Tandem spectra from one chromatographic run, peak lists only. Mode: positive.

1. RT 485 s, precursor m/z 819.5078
Abundant (>30%): 819.503, 283.264
Less abundant (5-30%): 284.268, 816.489, 815.984, 255.229, 133.086
Low abundance (<5%): 89.062, 256.235, 816.990, 815.488, 177.111, 481.262, 437.235, 227.200, 752.952, 817.477

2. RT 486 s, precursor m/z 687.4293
Abundant (>30%): 687.429
Less abundant (5-30%): 283.264
Low abundance (<5%): 284.266, 133.085, 683.911, 684.404, 89.060, 256.236, 374.214, 255.234, 287.147

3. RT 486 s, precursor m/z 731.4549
Abundant (>30%): 731.452, 283.263
Less abundant (5-30%): 284.267
Low abundance (<5%): 133.087, 727.932, 184.075, 728.432, 177.110, 89.062, 437.237

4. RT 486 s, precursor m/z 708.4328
Abundant (>30%): 708.426, 283.263
Less abundant (5-30%): 284.267, 705.417, 255.231, 705.921, 133.086, 706.417
Low abundance (<5%): 89.060, 184.071

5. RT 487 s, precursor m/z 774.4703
Abundant (>30%): 774.464, 283.263
Less abundant (5-30%): 255.233, 284.267, 771.962, 771.455, 133.087, 772.460, 256.236
Low abundance (<5%): 177.112, 89.060, 184.072, 772.956

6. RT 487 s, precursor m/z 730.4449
Abundant (>30%): 730.440, 283.263
Less abundant (5-30%): 284.267, 255.232, 727.431, 727.936, 133.086, 89.061, 728.435
Low abundance (<5%): 184.073, 393.208, 177.113

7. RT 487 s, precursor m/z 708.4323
Abundant (>30%): 708.426, 283.264
Less abundant (5-30%): 284.267, 705.418, 705.920, 706.423, 133.086
Low abundance (<5%): 255.232, 184.075, 393.210, 155.071, 285.268

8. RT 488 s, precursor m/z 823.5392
Abundant (>30%): 823.540
Less abundant (5-30%): 255.229, 819.997, 820.506
Low abundance (<5%): 256.235, 819.499, 283.263, 796.978, 796.479, 797.481, 184.075, 133.085, 752.452, 257.238, 821.532, 752.964, 753.457, 284.263, 730.437, 309.279, 730.954, 820.997

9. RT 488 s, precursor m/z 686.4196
Abundant (>30%): 686.412, 283.263
Less abundant (5-30%): 284.266, 255.234, 683.409, 683.910, 133.086, 684.410
Low abundance (<5%): 177.111, 256.235, 89.059, 287.152, 645.298, 375.202

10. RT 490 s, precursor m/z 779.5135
Abundant (>30%): 779.513, 184.073
Less abundant (5-30%): 776.482, 775.970, 146.981, 597.484, 775.481, 721.478, 752.952, 752.452, 256.236, 283.261, 598.492, 284.271, 575.502
Low abundance (<5%): 708.930, 708.430, 722.474, 309.274, 255.228, 776.961, 777.486

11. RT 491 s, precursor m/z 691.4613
Abundant (>30%): 691.461
Low abundance (<5%): 255.231, 256.235, 687.911, 283.264, 688.420, 257.238, 689.450, 664.902, 664.399, 227.198

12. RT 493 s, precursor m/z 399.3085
Abundant (>30%): 399.308, 175.014, 337.205
Less abundant (5-30%): 231.079, 184.073, 355.215, 125.000, 331.224
Low abundance (<5%): 319.193, 163.011, 338.207

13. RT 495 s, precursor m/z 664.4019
Abundant (>30%): 664.399, 283.265
Less abundant (5-30%): 622.031, 184.074, 284.267, 661.397, 540.007, 661.907

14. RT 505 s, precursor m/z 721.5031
Abundant (>30%): 721.509, 184.072
Less abundant (5-30%): 311.299, 719.124, 577.513, 578.529, 133.085, 718.790
Low abundance (<5%): 719.449

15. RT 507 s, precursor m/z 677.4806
Abundant (>30%): 677.482
Less abundant (5-30%): 311.298, 184.074, 283.265
Low abundance (<5%): 89.061

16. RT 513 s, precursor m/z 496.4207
Abundant (>30%): 89.061, 283.175, 133.089, 283.265, 494.568, 177.112, 184.074

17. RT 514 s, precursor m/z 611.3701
Abundant (>30%): 611.369, 283.264
Less abundant (5-30%): 284.266
Low abundance (<5%): 311.296, 608.362, 89.060, 133.088, 177.111, 609.370, 435.225, 608.870, 285.273, 111.046

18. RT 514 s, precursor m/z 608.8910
Abundant (>30%): 283.263
Less abundant (5-30%): 607.028, 284.267, 606.696, 133.087, 177.114, 311.292
Low abundance (<5%): 478.328, 239.232, 607.369, 391.201, 283.209, 261.130, 479.243

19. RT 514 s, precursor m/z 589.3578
Abundant (>30%): 589.356, 283.263
Less abundant (5-30%): 284.267
Low abundance (<5%): 311.296, 586.345, 89.060, 435.223, 393.206, 285.268

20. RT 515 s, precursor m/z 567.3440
Abundant (>30%): 567.343
Less abundant (5-30%): 283.262, 284.267
Low abundance (<5%): 564.334, 285.269, 89.061, 564.833

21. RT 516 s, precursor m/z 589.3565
Abundant (>30%): 589.357, 283.264
Less abundant (5-30%): 284.270
Low abundance (<5%): 311.298, 587.544, 133.084, 111.045, 89.062, 586.347, 478.327, 349.180, 586.849, 239.239, 109.099

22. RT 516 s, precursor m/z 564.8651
Abundant (>30%): 283.263
Less abundant (5-30%): 284.266
Low abundance (<5%): 133.087, 391.193

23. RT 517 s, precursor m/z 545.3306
Abundant (>30%): 545.330
Less abundant (5-30%): 283.264, 284.265
Low abundance (<5%): 542.822, 542.319, 543.331, 133.088, 347.166

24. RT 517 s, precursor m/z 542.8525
Abundant (>30%): 283.264
Less abundant (5-30%): 284.268
Low abundance (<5%): 89.061, 99.044, 133.087

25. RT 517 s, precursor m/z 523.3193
Abundant (>30%): 523.317, 283.263
Less abundant (5-30%): 284.267
Low abundance (<5%): 520.313, 520.812, 339.223

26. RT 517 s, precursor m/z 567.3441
Abundant (>30%): 283.262, 567.343
Less abundant (5-30%): 284.267, 310.313, 311.297, 133.084, 282.282, 312.301
Low abundance (<5%): 299.309, 481.264, 89.061, 565.836

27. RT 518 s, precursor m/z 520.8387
Abundant (>30%): 283.263
Less abundant (5-30%): 284.267
Low abundance (<5%): 391.194, 89.061, 99.044

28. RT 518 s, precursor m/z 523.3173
Abundant (>30%): 523.317, 283.263
Less abundant (5-30%): 284.266
Low abundance (<5%): 520.810, 520.305, 435.221, 283.209, 89.061, 391.189, 133.087, 99.046, 339.219, 238.096, 95.085

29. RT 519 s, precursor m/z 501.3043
Abundant (>30%): 501.303, 283.263
Less abundant (5-30%): 284.264
Low abundance (<5%): 498.292, 498.800, 133.085, 89.060, 499.301, 95.086

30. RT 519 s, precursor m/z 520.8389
Abundant (>30%): 283.263
Less abundant (5-30%): 284.266, 133.085
Low abundance (<5%): 184.075

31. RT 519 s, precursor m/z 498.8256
Abundant (>30%): 283.263
Less abundant (5-30%): 284.268
Low abundance (<5%): 89.061, 238.097, 496.332, 347.169

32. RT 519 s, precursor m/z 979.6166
Abundant (>30%): 979.617
Less abundant (5-30%): 283.263, 284.267
Low abundance (<5%): 975.663, 285.269, 976.675, 133.085

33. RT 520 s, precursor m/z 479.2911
Abundant (>30%): 479.291, 283.263
Less abundant (5-30%): 284.266, 476.278, 476.777
Low abundance (<5%): 277.094, 216.077, 283.224, 87.046

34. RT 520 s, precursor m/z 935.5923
Abundant (>30%): 935.591
Less abundant (5-30%): 283.263
Low abundance (<5%): 284.267, 285.271, 931.636, 133.085, 932.638

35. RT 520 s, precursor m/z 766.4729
Abundant (>30%): 766.469, 311.295, 184.074
Less abundant (5-30%): 312.298, 133.087, 763.960, 763.460
Low abundance (<5%): 764.462, 89.062, 177.113, 164.010, 627.532, 185.077, 481.259, 305.155, 437.238, 313.302, 525.288

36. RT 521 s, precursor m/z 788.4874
Abundant (>30%): 788.482, 184.073, 311.294
Less abundant (5-30%): 312.298, 185.076, 133.086, 785.587
Low abundance (<5%): 605.555, 785.973, 785.471, 177.113, 786.471, 784.580, 437.235, 786.590

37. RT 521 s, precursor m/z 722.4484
Abundant (>30%): 722.442, 311.295
Less abundant (5-30%): 312.300, 719.437, 184.075, 133.086
Low abundance (<5%): 719.933, 720.436, 437.231, 481.263, 287.150, 177.114, 267.265, 89.061, 393.208, 199.099

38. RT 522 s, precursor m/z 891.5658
Abundant (>30%): 891.565
Less abundant (5-30%): 283.262
Low abundance (<5%): 284.266, 311.294, 285.270, 133.084

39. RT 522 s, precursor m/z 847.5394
Abundant (>30%): 847.539
Low abundance (<5%): 283.264, 284.267, 311.294, 285.272, 133.086

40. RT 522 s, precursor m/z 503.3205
Abundant (>30%): 503.320, 283.264
Less abundant (5-30%): 284.266, 500.307
Low abundance (<5%): 501.300, 500.810, 196.088, 133.084

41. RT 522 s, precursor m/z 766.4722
Abundant (>30%): 766.468, 184.073, 311.294
Less abundant (5-30%): 312.300, 133.086
Low abundance (<5%): 763.453, 763.963, 185.076, 764.461, 627.533, 437.238, 89.061, 177.112, 700.431

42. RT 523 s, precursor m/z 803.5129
Abundant (>30%): 803.513
Less abundant (5-30%): 184.073
Low abundance (<5%): 311.295, 284.267, 283.265, 185.076, 312.299, 766.971, 285.268, 801.685, 146.983

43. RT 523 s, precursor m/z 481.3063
Abundant (>30%): 481.307, 283.263
Less abundant (5-30%): 478.294, 284.274
Low abundance (<5%): 478.800

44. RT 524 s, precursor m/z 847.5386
Abundant (>30%): 847.538
Less abundant (5-30%): 283.262, 311.293
Low abundance (<5%): 284.266, 810.494, 227.201, 766.475, 133.087, 788.494, 177.112, 789.505, 766.979, 811.008, 184.071, 312.298, 788.981, 285.266, 844.519, 393.205, 811.500

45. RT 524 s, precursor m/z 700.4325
Abundant (>30%): 700.430, 311.294
Less abundant (5-30%): 312.298, 697.416
Low abundance (<5%): 133.086, 184.073, 697.925, 313.303, 698.425, 177.110, 123.117, 287.152, 227.200

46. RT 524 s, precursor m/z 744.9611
Abundant (>30%): 603.536, 744.957, 311.294, 604.538, 184.073
Less abundant (5-30%): 312.298, 605.543, 263.234, 89.061
Low abundance (<5%): 133.087, 341.308, 306.279, 267.272, 741.446, 741.954, 337.274

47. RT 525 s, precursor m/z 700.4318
Abundant (>30%): 700.428, 311.295
Less abundant (5-30%): 312.299, 133.087, 697.921
Low abundance (<5%): 177.113, 184.072, 89.062, 697.414, 199.171, 337.270

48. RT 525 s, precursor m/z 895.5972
Abundant (>30%): 895.598
Less abundant (5-30%): 283.262, 284.267
Low abundance (<5%): 892.565, 227.201, 893.857, 891.559, 780.549, 893.585, 893.524, 759.484, 89.060, 133.085, 891.646, 285.271, 177.112, 892.678, 146.984, 878.859, 228.198, 788.977, 723.441

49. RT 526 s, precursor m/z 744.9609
Abundant (>30%): 603.536, 744.957, 604.538, 184.073
Less abundant (5-30%): 311.295, 605.545, 312.296, 306.278
Low abundance (<5%): 263.235, 267.269, 337.275

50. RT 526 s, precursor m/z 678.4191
Abundant (>30%): 678.417, 311.294
Less abundant (5-30%): 312.299, 133.087
Low abundance (<5%): 675.405, 675.908, 89.061, 676.402, 184.072, 313.298, 155.074, 227.198, 267.267

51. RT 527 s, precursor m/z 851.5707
Abundant (>30%): 851.571
Less abundant (5-30%): 283.264, 284.267
Low abundance (<5%): 848.544, 227.202, 847.535, 849.503, 849.829, 849.553, 133.084, 285.267, 177.111, 780.543, 228.204, 184.071, 502.334, 89.061, 311.295

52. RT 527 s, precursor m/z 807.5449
Abundant (>30%): 807.545
Less abundant (5-30%): 184.074
Low abundance (<5%): 283.262, 284.267, 804.517, 285.270, 311.291, 227.199, 146.982, 185.076, 804.590, 623.502, 805.812, 747.491, 133.088

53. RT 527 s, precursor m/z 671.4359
Abundant (>30%): 671.434
Less abundant (5-30%): 311.295, 227.199
Low abundance (<5%): 283.269, 228.209, 199.171, 133.084, 312.301, 243.124, 89.062

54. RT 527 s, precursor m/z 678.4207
Abundant (>30%): 678.416
Less abundant (5-30%): 311.295, 312.294
Low abundance (<5%): 675.416, 89.060, 184.077, 676.415, 199.171, 349.190

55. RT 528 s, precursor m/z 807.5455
Abundant (>30%): 807.544
Less abundant (5-30%): 184.073, 804.521, 283.266
Low abundance (<5%): 284.264, 146.982, 747.496, 227.201, 805.502, 623.503, 803.511, 311.293, 133.087, 185.076, 624.505, 805.807, 601.521, 748.499, 285.274, 186.079

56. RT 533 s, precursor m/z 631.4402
Abundant (>30%): 631.439
Less abundant (5-30%): 199.170
Low abundance (<5%): 227.203, 311.291, 628.426, 284.267, 629.425, 228.202, 283.261, 200.170, 285.269, 629.620, 505.336

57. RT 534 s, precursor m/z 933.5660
Abundant (>30%): 933.570, 227.201, 199.169
Less abundant (5-30%): 228.204, 133.086, 200.172
Low abundance (<5%): 931.086, 931.588, 931.539, 177.113, 89.061, 867.519, 911.556, 868.033, 525.289, 930.561, 349.182, 507.277, 255.235, 481.263, 575.379, 137.059

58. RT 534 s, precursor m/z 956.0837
Abundant (>30%): 956.081, 227.200, 199.169
Less abundant (5-30%): 133.085, 200.172, 228.204
Low abundance (<5%): 889.536, 890.047, 89.060, 953.090, 780.557, 890.552, 953.574, 283.261, 933.576, 934.069, 954.107, 954.055, 309.277, 177.112, 525.286, 619.401

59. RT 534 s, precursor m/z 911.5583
Abundant (>30%): 911.555, 199.170, 227.201
Less abundant (5-30%): 200.172, 228.204
Low abundance (<5%): 909.555, 133.086, 908.542, 909.076, 780.561, 89.061, 177.112, 846.031, 155.144, 569.311, 171.139, 375.205, 463.253

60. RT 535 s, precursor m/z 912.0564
Abundant (>30%): 912.057, 199.169, 227.201
Less abundant (5-30%): 228.203, 200.173
Low abundance (<5%): 910.072, 909.568, 133.088, 909.057, 908.541, 846.024, 525.294, 889.545, 393.204

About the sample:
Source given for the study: food metagenome
MS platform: maXis
Method: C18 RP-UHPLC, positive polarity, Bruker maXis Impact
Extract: ethanol
Study: GFOP - Food - Plate5 meat
